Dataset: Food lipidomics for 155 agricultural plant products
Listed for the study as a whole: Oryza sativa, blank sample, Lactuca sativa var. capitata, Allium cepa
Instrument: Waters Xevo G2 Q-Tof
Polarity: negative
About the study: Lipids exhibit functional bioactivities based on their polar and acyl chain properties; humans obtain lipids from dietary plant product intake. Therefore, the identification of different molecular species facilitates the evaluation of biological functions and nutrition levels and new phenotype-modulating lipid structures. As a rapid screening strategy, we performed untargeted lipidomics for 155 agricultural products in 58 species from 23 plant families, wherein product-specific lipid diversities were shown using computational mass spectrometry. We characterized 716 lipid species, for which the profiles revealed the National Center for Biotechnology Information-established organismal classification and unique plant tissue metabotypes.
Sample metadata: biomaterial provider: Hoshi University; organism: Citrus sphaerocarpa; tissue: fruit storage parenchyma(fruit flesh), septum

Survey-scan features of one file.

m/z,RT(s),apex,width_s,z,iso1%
121.0399,215,1.8e2,5,-,-
714.5162,215,1.5e2,4,-,-
942.5131,215,1.4e2,3,-,-
820.4968,216,3.7e2,6,-,-
285.9436,216,2.3e2,7,-,-
762.5082,217,4.5e2,3,-,-
691.4255,217,3.4e2,3,-,-
1050.5472,217,1.6e2,4,-,-
447.9665,217,2.5e2,5,-,-
159.9737,217,2.2e2,5,-,-
746.5392,217,3.7e2,2,-,-
101.9340,217,3.1e2,3,-,-
812.5089,217,2.0e2,8,-,-
673.4857,218,2.0e2,2,-,-
400.3500,218,1.9e2,2,-,-
405.0333,218,1.6e2,3,-,-
139.9582,218,1.6e2,5,-,-
848.5147,218,1.2e2,4,-,-
784.5172,218,4.8e2,2,-,-
846.5153,218,4.3e2,7,-,-
761.5160,218,3.8e2,2,-,-
760.5650,218,2.5e2,2,-,-
758.4797,218,2.3e2,3,-,-
820.5394,218,3.2e2,5,-,-
112.0098,218,3.2e2,5,-,-
692.4336,218,1.9e2,16,-,-
142.8838,218,1.5e2,8,-,-
824.5450,219,5.2e2,4,-,-
106.0409,219,1.6e2,14,-,-
782.5024,219,6.0e2,5,1,46
740.5291,219,5.1e2,5,-,-
908.4039,220,3.5e2,3,-,-
808.5162,220,2.5e2,11,-,-
134.0377,222,1.8e2,22,-,-
1517.0096,223,1.6e2,6,-,-
130.0427,223,1.3e2,14,-,-
446.3797,224,1.9e2,8,-,-
803.5524,225,2.7e2,7,-,-
183.9483,225,2.5e2,8,-,-
846.5616,227,6.0e2,8,-,-
320.7177,227,3.7e2,7,-,-
112.0087,227,3.3e2,7,-,-
673.4673,227,1.6e2,14,-,-
107.0250,229,1.9e2,7,-,-
836.4229,230,3.0e2,4,-,-
823.5592,230,1.5e2,8,-,-
764.5319,231,5.4e2,9,-,-
709.4948,231,4.4e2,4,-,-
129.0200,231,3.8e2,16,-,-
115.0077,231,2.9e2,7,-,-
691.4334,231,2.5e2,8,-,-
142.8793,231,5.1e2,2,-,-
814.5022,231,2.4e2,7,-,-
797.5480,232,1.1e2,7,-,-
719.4812,232,5.5e2,3,-,-
813.5381,232,4.0e2,6,-,-
849.5592,232,4.0e2,4,-,-
1517.0850,232,3.6e2,3,-,-
791.5262,232,3.3e2,4,-,-
670.4510,232,2.7e2,11,-,-
827.5560,232,2.7e2,6,-,-
857.5333,233,4.8e2,4,-,-
781.5568,233,3.9e2,2,-,-
183.9462,233,3.4e2,9,-,-
735.5168,233,2.4e2,4,-,-
1533.0714,234,4.3e2,3,-,-
798.5182,234,3.9e2,5,-,-
752.5304,234,3.3e2,4,-,-
789.5736,234,2.3e2,3,-,-
1553.0809,234,2.2e2,2,-,-
935.4802,234,1.1e2,4,-,-
427.3825,235,5.2e2,7,-,-
940.6103,235,5.2e2,4,-,-
750.5315,235,3.9e2,4,-,-
778.5383,235,2.7e2,5,-,-
144.8784,235,2.2e2,4,-,-
765.5155,235,2.0e2,4,-,-
838.5563,235,5.4e2,9,-,-
726.5556,235,5.2e2,6,-,-
789.5349,236,5.6e2,10,-,-
173.0109,236,5.3e2,27,-,-
810.5312,236,4.1e2,8,-,-
758.5377,236,1.8e2,5,-,-
674.4863,236,1.8e2,9,-,-
631.4908,236,3.0e2,3,-,-
109.0439,236,2.1e2,5,-,-
239.0632,236,2.0e2,6,-,-
758.4734,236,1.9e2,5,-,-
810.5024,237,3.3e2,5,-,-
1425.9977,240,3.2e2,7,-,-
823.5519,240,3.1e2,10,-,-
842.5561,240,2.4e2,13,-,-
818.5345,240,2.1e2,8,-,-
686.4886,241,2.4e2,8,-,-
807.5015,243,2.6e2,9,-,-
1453.0288,243,2.1e2,7,-,-
816.5270,243,5.8e2,3,-,-
697.4720,243,5.0e2,11,-,-
785.5210,243,3.0e2,9,-,-
686.4789,243,2.7e2,9,-,-
